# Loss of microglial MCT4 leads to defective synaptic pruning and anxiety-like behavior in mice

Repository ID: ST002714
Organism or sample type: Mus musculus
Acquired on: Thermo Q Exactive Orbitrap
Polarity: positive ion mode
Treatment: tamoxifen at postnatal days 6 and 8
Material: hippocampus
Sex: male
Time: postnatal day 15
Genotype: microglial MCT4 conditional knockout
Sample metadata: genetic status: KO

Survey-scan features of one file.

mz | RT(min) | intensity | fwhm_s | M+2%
146.962 | 0.88 | 7.5e4 | 52 | -
172.953 | 0.88 | 7.0e4 | 12 | -
132.520 | 0.88 | 5.3e4 | 5 | -
269.284 | 0.88 | 3.5e4 | 5 | -
154.059 | 0.89 | 2.2e5 | 7 | -
100.033 | 0.89 | 1.9e5 | 30 | -
159.113 | 0.89 | 6.8e4 | 8 | -
196.009 | 0.89 | 6.4e4 | 8 | -
242.983 | 0.89 | 4.1e4 | 2 | -
560.080 | 0.90 | 9.9e4 | 14 | -
154.942 | 0.90 | 5.7e4 | 10 | -
126.987 | 0.91 | 1.7e5 | 27 | -
119.049 | 0.91 | 1.2e5 | 6 | -
191.935 | 0.91 | 6.1e4 | 33 | -
234.539 | 0.91 | 5.2e4 | 11 | -
72.045 | 0.92 | 3.3e4 | 2 | -
90.009 | 0.92 | 2.4e5 | 3 | -
324.059 | 0.92 | 3.6e4 | 2 | -
169.123 | 0.93 | 3.3e4 | 3 | -
132.048 | 0.94 | 4.1e4 | 6 | -
123.117 | 0.94 | 3.9e4 | 6 | -
107.518 | 0.94 | 3.2e4 | 3 | -
199.528 | 0.95 | 4.9e4 | 3 | -
141.953 | 0.95 | 4.0e4 | 15 | -
122.097 | 0.95 | 4.0e4 | 4 | -
242.983 | 0.95 | 3.9e4 | 2 | -
200.526 | 0.95 | 6.3e5 | 5 | -
110.016 | 0.95 | 1.5e5 | 7 | -
152.057 | 0.95 | 1.4e5 | 8 | -
284.099 | 0.95 | 1.3e5 | 2 | -
189.018 | 0.95 | 9.3e4 | 6 | -
180.012 | 0.95 | 8.9e4 | 3 | -
191.520 | 0.95 | 7.1e4 | 2 | -
287.088 | 0.95 | 6.6e4 | 5 | -
213.053 | 0.95 | 5.5e4 | 2 | -
129.026 | 0.95 | 4.8e4 | 3 | -
456.994 | 0.95 | 4.7e4 | 6 | -
94.065 | 0.95 | 4.4e4 | 12 | -
192.540 | 0.96 | 6.4e5 | 4 | -
115.964 | 0.96 | 2.4e5 | 5 | -
